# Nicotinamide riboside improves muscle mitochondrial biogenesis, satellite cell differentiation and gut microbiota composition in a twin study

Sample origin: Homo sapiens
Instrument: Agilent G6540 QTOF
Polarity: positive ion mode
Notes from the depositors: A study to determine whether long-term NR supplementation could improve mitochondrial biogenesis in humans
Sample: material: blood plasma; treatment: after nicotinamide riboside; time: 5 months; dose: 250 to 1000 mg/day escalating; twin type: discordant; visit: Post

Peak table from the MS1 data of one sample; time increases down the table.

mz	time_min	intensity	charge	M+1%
964.784	4.86	9.0e2	-	-
828.808	4.86	8.2e2	-	-
898.791	4.86	5.4e2	-	-
122.096	4.86	4.7e2	-	-
406.329	4.87	9.8e2	-	-
72.080	4.87	8.3e2	-	-
880.826	4.87	5.4e2	-	-
744.854	4.87	5.4e2	-	-
685.435	4.87	4.7e2	-	-
329.997	4.88	1.8e3	-	-
669.933	4.88	7.0e2	-	-
208.135	4.88	4.8e2	-	-
626.846	4.88	4.0e2	-	-
194.022	4.89	2.2e3	-	-
160.097	4.89	1.9e3	-	-
133.032	4.89	1.4e3	-	-
182.079	4.89	1.1e3	-	-
533.961	4.89	1.1e3	-	-
465.972	4.89	1.0e3	-	-
104.053	4.89	9.6e2	-	-
360.323	4.89	8.0e2	-	-
601.948	4.89	7.9e2	-	-
873.893	4.89	6.7e2	-	-
243.287	4.89	6.1e2	-	-
1009.871	4.89	6.1e2	-	-
174.125	4.89	5.8e2	-	-
311.253	4.89	4.2e2	-	-
702.537	4.89	4.0e2	-	-
707.491	4.90	5.2e2	-	-
541.448	4.90	3.8e2	-	-
394.353	4.91	2.1e3	1	36
144.102	4.91	1.1e3	-	-
692.835	4.91	9.8e2	-	-
556.859	4.91	9.7e2	-	-
143.118	4.91	7.9e2	-	-
540.890	4.91	7.6e2	-	-
382.376	4.91	6.1e2	-	-
354.896	4.91	5.2e2	-	-
156.111	4.91	4.8e2	-	-
1032.768	4.92	7.6e2	-	-
676.867	4.92	4.6e2	-	-
265.961	4.92	4.5e2	-	-
156.042	4.92	4.0e2	-	-
420.884	4.93	1.2e3	-	-
483.408	4.93	8.9e2	-	-
624.847	4.93	8.0e2	-	-
830.801	4.93	4.4e2	-	-
265.116	4.93	3.9e2	-	-
760.821	4.94	1.1e3	-	-
762.818	4.94	4.4e2	-	-
316.321	4.94	4.2e2	-	-
478.842	4.94	3.8e2	-	-
284.295	4.95	1.1e3	-	-
571.461	4.95	6.1e2	-	-
193.142	4.95	6.0e2	-	-
125.032	4.95	5.9e2	-	-
333.301	4.95	4.2e2	-	-
422.882	4.95	4.2e2	-	-
381.338	4.95	3.9e2	-	-
488.872	4.96	1.1e3	-	-
105.954	4.96	8.2e2	-	-
614.816	4.96	5.6e2	-	-
701.404	4.96	3.9e2	-	-
557.441	4.96	3.9e2	-	-
336.310	4.97	4.9e2	-	-
886.764	4.97	4.0e2	-	-
818.781	4.97	3.8e2	-	-
540.450	4.98	8.3e2	-	-
450.319	4.98	6.8e2	-	-
587.548	4.98	5.8e2	-	-
355.282	4.98	5.6e2	-	-
558.856	4.98	5.4e2	-	-
628.500	4.98	5.2e2	-	-
383.385	4.98	4.5e2	-	-
347.317	4.98	4.3e2	-	-
216.923	4.99	2.1e3	-	-
382.380	4.99	8.8e2	-	-
143.117	4.99	8.6e2	-	-
237.170	4.99	6.0e2	-	-
497.425	4.99	4.1e2	-	-
122.054	4.99	4.0e2	-	-
350.326	5.00	1.3e3	-	-
160.097	5.00	1.1e3	-	-
217.104	5.00	7.4e2	-	-
251.184	5.00	6.5e2	-	-
363.312	5.00	4.4e2	-	-
410.854	5.00	4.0e2	-	-
352.898	5.01	1.1e3	-	-
187.144	5.01	8.1e2	-	-
173.128	5.01	6.3e2	-	-
407.334	5.01	4.9e2	-	-
196.126	5.01	4.7e2	-	-
425.366	5.01	4.6e2	-	-
484.950	5.02	5.9e2	-	-
199.129	5.02	4.4e2	-	-
360.926	5.02	4.0e2	-	-
482.405	5.03	2.2e3	-	-
270.959	5.03	1.1e3	-	-
370.956	5.03	8.1e2	-	-
227.170	5.03	7.9e2	-	-
560.967	5.03	5.6e2	-	-
259.005	5.04	1.8e3	-	-
496.421	5.04	1.1e3	-	-
175.108	5.04	8.1e2	-	-
492.980	5.04	4.8e2	-	-
688.521	5.04	3.8e2	-	-
234.982	5.05	1.1e3	-	-
348.975	5.05	1.0e3	-	-
460.969	5.05	8.9e2	-	-
470.999	5.05	6.7e2	-	-
162.126	5.05	5.2e2	-	-
316.322	5.05	4.1e2	-	-
453.397	5.06	6.0e2	-	-
322.287	5.06	5.2e2	-	-
378.325	5.06	4.4e2	-	-
333.302	5.06	4.1e2	-	-
311.313	5.07	4.1e2	-	-
241.154	5.08	1.4e3	-	-
250.178	5.08	1.1e3	-	-
218.920	5.08	8.7e2	-	-
377.326	5.08	7.8e2	-	-
527.435	5.08	7.7e2	-	-
158.067	5.08	5.6e2	-	-
435.320	5.08	5.4e2	-	-
352.895	5.08	4.5e2	-	-
157.134	5.08	4.2e2	-	-
228.197	5.09	1.1e3	-	-
584.472	5.09	6.3e2	-	-
122.053	5.09	4.6e2	-	-
180.049	5.10	1.6e3	-	-
391.285	5.10	1.0e3	-	-
298.025	5.10	1.0e3	-	-
279.203	5.10	3.9e2	-	-
663.453	5.11	6.2e2	-	-
213.197	5.11	6.2e2	-	-
336.310	5.11	5.2e2	-	-
148.097	5.12	2.2e3	-	-
570.457	5.12	1.4e3	-	-
430.161	5.13	2.1e3	-	-
228.023	5.13	1.9e3	-	-
294.939	5.13	1.3e3	-	-
217.995	5.13	1.1e3	-	-
200.070	5.13	8.7e2	-	-
103.040	5.13	8.0e2	-	-
125.021	5.13	6.1e2	-	-
353.969	5.13	5.0e2	-	-
144.102	5.13	4.7e2	-	-
501.038	5.13	4.6e2	-	-
472.170	5.13	4.5e2	-	-
155.083	5.13	4.0e2	-	-
154.027	5.14	1.4e3	-	-
359.125	5.14	1.4e3	-	-
433.054	5.14	1.3e3	-	-
363.997	5.14	1.2e3	-	-
60.081	5.14	9.9e2	-	-
284.910	5.14	7.3e2	-	-
491.011	5.14	6.4e2	-	-
431.981	5.14	6.1e2	-	-
334.137	5.14	4.5e2	-	-
528.201	5.14	4.0e2	-	-
599.235	5.15	5.2e2	-	-
391.341	5.15	5.2e2	-	-
412.995	5.15	4.3e2	-	-
59.060	5.16	7.0e2	-	-
386.125	5.16	7.0e2	-	-
358.367	5.16	5.3e2	-	-
351.330	5.16	5.3e2	-	-
425.371	5.16	5.0e2	-	-
308.293	5.16	4.9e2	-	-
146.082	5.17	4.5e2	-	-
380.337	5.18	1.1e3	-	-
119.016	5.18	1.1e3	-	-
210.160	5.18	5.4e2	-	-
707.490	5.18	5.0e2	-	-
664.457	5.18	3.8e2	-	-
312.325	5.19	4.5e2	-	-
450.320	5.19	4.5e2	-	-
382.379	5.20	9.2e2	-	-
600.468	5.20	7.3e2	1	37
122.054	5.20	6.4e2	-	-
435.320	5.20	4.9e2	-	-
109.076	5.20	4.0e2	-	-
215.140	5.21	1.4e3	-	-
251.185	5.21	7.3e2	-	-
242.156	5.21	4.2e2	-	-
173.079	5.22	1.5e3	-	-
556.442	5.22	1.0e3	-	-
193.141	5.22	4.8e2	-	-
308.296	5.23	5.5e2	-	-
316.322	5.23	4.8e2	-	-
212.175	5.23	4.7e2	-	-
226.190	5.23	4.5e2	-	-
452.394	5.24	1.4e3	-	-
208.134	5.24	6.4e2	-	-
281.193	5.24	5.2e2	-	-
395.355	5.25	7.5e2	-	-
265.115	5.25	4.9e2	-	-
615.487	5.25	4.1e2	-	-
138.056	5.26	6.4e2	-	-
196.125	5.26	5.5e2	-	-
